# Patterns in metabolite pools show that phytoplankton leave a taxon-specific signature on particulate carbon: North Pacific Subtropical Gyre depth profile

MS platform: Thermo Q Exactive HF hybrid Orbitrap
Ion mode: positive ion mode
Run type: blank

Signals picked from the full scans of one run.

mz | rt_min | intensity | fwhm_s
158.065 | 1.07 | 1.4e5 | 2
479.208 | 1.07 | 1.2e5 | 1
266.196 | 1.07 | 1.0e5 | 2
153.055 | 1.07 | 9.9e4 | 4
213.983 | 1.07 | 8.0e4 | 4
125.025 | 1.07 | 2.4e5 | 2
189.076 | 1.07 | 2.3e5 | 3
311.181 | 1.07 | 1.2e5 | 2
123.044 | 1.07 | 8.1e4 | 22
180.096 | 1.07 | 7.9e4 | 15
300.165 | 1.07 | 7.2e4 | 2
229.068 | 1.08 | 1.0e5 | 2
121.102 | 1.08 | 5.2e4 | 30
153.074 | 1.08 | 3.2e5 | 2
277.126 | 1.08 | 1.2e5 | 3
219.054 | 1.08 | 1.1e5 | 4
235.027 | 1.08 | 9.7e4 | 4
126.972 | 1.08 | 7.3e4 | 25
214.902 | 1.08 | 6.2e4 | 10
213.282 | 1.08 | 5.6e4 | 11
116.547 | 1.08 | 5.4e4 | 1
128.055 | 1.09 | 2.4e5 | 3
185.100 | 1.09 | 1.7e5 | 2
166.098 | 1.09 | 1.3e5 | 177
259.082 | 1.09 | 8.3e4 | 3
100.059 | 1.09 | 7.3e4 | 166
123.092 | 1.09 | 5.7e4 | 12
181.127 | 1.10 | 2.2e5 | 2
110.522 | 1.10 | 2.1e5 | 8
141.110 | 1.10 | 1.2e5 | 3
246.207 | 1.10 | 7.2e4 | 2
181.122 | 1.10 | 6.2e4 | 132
164.101 | 1.10 | 6.2e4 | 1
209.102 | 1.10 | 5.1e5 | 3
127.051 | 1.10 | 2.0e5 | 169
226.129 | 1.10 | 1.2e5 | 4
300.202 | 1.10 | 7.8e4 | 3
184.540 | 1.10 | 5.1e4 | 3
254.160 | 1.11 | 3.8e5 | 3
183.113 | 1.11 | 1.0e5 | 3
284.188 | 1.11 | 1.0e5 | 5
127.125 | 1.11 | 1.8e5 | 3
160.072 | 1.11 | 6.8e4 | 167
190.957 | 1.11 | 6.1e4 | 8
213.185 | 1.11 | 6.1e4 | 87
173.130 | 1.12 | 2.8e5 | 3
269.063 | 1.12 | 1.1e5 | 10
155.034 | 1.12 | 9.8e4 | 3
195.102 | 1.12 | 6.0e4 | 64
215.165 | 1.12 | 5.0e4 | 3
179.093 | 1.12 | 6.2e5 | 7
166.086 | 1.12 | 1.7e5 | 3
188.958 | 1.12 | 6.3e4 | 9
120.081 | 1.13 | 7.7e4 | 3
242.011 | 1.13 | 5.3e4 | 2
264.108 | 1.13 | 1.4e5 | 11
333.118 | 1.13 | 5.3e4 | 3
275.110 | 1.14 | 1.5e5 | 6
308.134 | 1.14 | 6.3e4 | 14
345.118 | 1.14 | 5.8e4 | 4
247.115 | 1.15 | 1.3e5 | 2
270.191 | 1.15 | 1.0e5 | 2
167.549 | 1.15 | 5.3e4 | 12
167.577 | 1.16 | 1.3e5 | 4
334.147 | 1.16 | 7.8e4 | 4
142.996 | 1.17 | 5.1e4 | 32
305.121 | 1.18 | 5.9e4 | 2
136.062 | 1.18 | 6.1e5 | 1
131.071 | 1.18 | 3.7e5 | 1
177.112 | 1.18 | 3.7e5 | 1
127.039 | 1.18 | 3.3e5 | 1
238.165 | 1.18 | 2.7e5 | 1
171.085 | 1.18 | 2.6e5 | 1
168.123 | 1.18 | 2.6e5 | 1
159.065 | 1.18 | 1.3e5 | 7
203.092 | 1.18 | 1.2e5 | 5
97.029 | 1.18 | 1.1e5 | 5
196.154 | 1.18 | 1.0e5 | 1
149.081 | 1.18 | 1.0e5 | 3
103.039 | 1.18 | 8.3e4 | 11
232.120 | 1.18 | 8.2e4 | 5
140.071 | 1.18 | 7.9e4 | 12
274.122 | 1.18 | 7.7e4 | 6
142.050 | 1.18 | 6.6e4 | 6
132.102 | 1.18 | 6.3e4 | 10
143.034 | 1.18 | 5.9e4 | 8
172.097 | 1.18 | 5.4e4 | 6
159.102 | 1.18 | 5.2e4 | 3
211.097 | 1.18 | 4.9e4 | 4
223.058 | 1.19 | 7.1e4 | 4
187.095 | 1.19 | 6.6e4 | 3
210.170 | 1.19 | 6.4e4 | 2
201.076 | 1.20 | 2.6e5 | 4
218.103 | 1.20 | 7.0e4 | 4
282.155 | 1.21 | 5.2e4 | 4
135.102 | 1.21 | 1.7e5 | 4
229.071 | 1.22 | 3.2e5 | 11
310.186 | 1.22 | 1.2e5 | 2
214.064 | 1.22 | 7.3e4 | 14
205.107 | 1.23 | 3.4e5 | 4
224.149 | 1.23 | 1.1e5 | 3
326.181 | 1.24 | 7.2e4 | 3
185.042 | 1.24 | 6.9e4 | 3
104.046 | 1.24 | 5.0e4 | 3
211.170 | 1.24 | 5.0e4 | 13
133.086 | 1.25 | 5.8e5 | 1
136.062 | 1.25 | 4.8e5 | 1
177.112 | 1.25 | 4.5e5 | 1
117.055 | 1.25 | 2.6e5 | 3
240.144 | 1.25 | 2.5e5 | 5
273.097 | 1.25 | 1.7e5 | 13
298.186 | 1.25 | 8.3e4 | 5
303.105 | 1.25 | 7.3e4 | 3
298.150 | 1.25 | 7.3e4 | 3
129.055 | 1.25 | 7.1e4 | 2
151.076 | 1.25 | 6.3e4 | 60
102.971 | 1.25 | 6.0e4 | 29
253.128 | 1.25 | 5.6e4 | 8
146.962 | 1.25 | 5.2e4 | 77
126.137 | 1.25 | 5.0e4 | 3
181.086 | 1.25 | 5.0e4 | 26
158.118 | 1.25 | 4.9e4 | 9
216.096 | 1.25 | 1.8e5 | 8
269.179 | 1.25 | 1.3e5 | 5
313.090 | 1.25 | 8.9e4 | 12
150.085 | 1.25 | 4.9e4 | 5
261.097 | 1.26 | 2.8e5 | 4
243.087 | 1.26 | 1.6e5 | 4
301.090 | 1.26 | 1.2e5 | 4
185.045 | 1.26 | 7.4e4 | 5
255.087 | 1.27 | 1.2e5 | 14
119.050 | 1.27 | 7.9e4 | 2
231.087 | 1.27 | 7.5e4 | 5
130.557 | 1.27 | 6.8e4 | 2
139.563 | 1.27 | 5.6e4 | 3
259.082 | 1.27 | 5.0e4 | 5
99.081 | 1.28 | 3.2e5 | 5
296.134 | 1.28 | 6.2e4 | 3
155.107 | 1.28 | 1.5e5 | 50
189.076 | 1.28 | 8.3e4 | 5
183.101 | 1.29 | 9.7e4 | 10
143.107 | 1.30 | 2.0e5 | 6
287.110 | 1.30 | 1.0e5 | 5
174.149 | 1.30 | 6.7e4 | 2
305.121 | 1.31 | 3.2e5 | 5
201.076 | 1.31 | 2.6e5 | 5
247.118 | 1.31 | 1.2e5 | 6
300.166 | 1.31 | 1.1e5 | 5
282.155 | 1.31 | 7.5e4 | 7
223.058 | 1.31 | 7.0e4 | 4
193.013 | 1.31 | 3.0e5 | 4
110.522 | 1.32 | 2.0e5 | 6
316.197 | 1.32 | 5.3e4 | 4
328.197 | 1.32 | 2.5e5 | 5
214.115 | 1.32 | 7.1e4 | 5
201.110 | 1.32 | 6.4e4 | 5
359.132 | 1.32 | 6.2e4 | 9
331.024 | 1.32 | 5.1e4 | 2
289.126 | 1.33 | 2.2e5 | 4
279.084 | 1.33 | 1.1e5 | 4
183.063 | 1.33 | 9.8e4 | 2
211.024 | 1.33 | 8.6e4 | 4
143.070 | 1.34 | 1.8e5 | 5
284.171 | 1.34 | 5.2e4 | 6
239.092 | 1.35 | 2.9e5 | 4
216.096 | 1.35 | 1.6e5 | 8
312.202 | 1.35 | 8.7e4 | 5
236.149 | 1.35 | 6.9e4 | 2
267.144 | 1.35 | 5.9e4 | 5
298.186 | 1.35 | 5.5e4 | 4
99.513 | 1.35 | 5.1e4 | 4
274.129 | 1.35 | 7.7e4 | 5
217.071 | 1.36 | 6.7e4 | 4
288.142 | 1.37 | 2.2e5 | 2
311.218 | 1.37 | 1.0e5 | 2
136.062 | 1.39 | 5.4e5 | 1
171.085 | 1.39 | 1.9e5 | 1
140.071 | 1.39 | 6.5e4 | 6
238.165 | 1.39 | 6.0e4 | 2
110.522 | 1.40 | 2.0e5 | 9
342.213 | 1.40 | 1.0e5 | 3
297.155 | 1.40 | 9.2e4 | 3
183.989 | 1.41 | 1.2e5 | 20
245.102 | 1.41 | 6.2e4 | 10
159.102 | 1.41 | 5.7e4 | 6
187.097 | 1.42 | 1.1e5 | 4
239.176 | 1.42 | 6.1e4 | 2
127.039 | 1.44 | 6.4e5 | 1
110.061 | 1.44 | 3.9e5 | 1
96.045 | 1.44 | 3.3e5 | 1
212.150 | 1.44 | 3.3e5 | 1
133.086 | 1.44 | 3.0e5 | 1
175.097 | 1.44 | 2.9e5 | 1
126.055 | 1.44 | 2.7e5 | 1
177.112 | 1.44 | 2.2e5 | 2
171.085 | 1.44 | 2.2e5 | 1
200.038 | 1.44 | 1.8e5 | 1
158.081 | 1.44 | 1.5e5 | 3
223.118 | 1.44 | 1.4e5 | 1
216.096 | 1.44 | 1.4e5 | 6
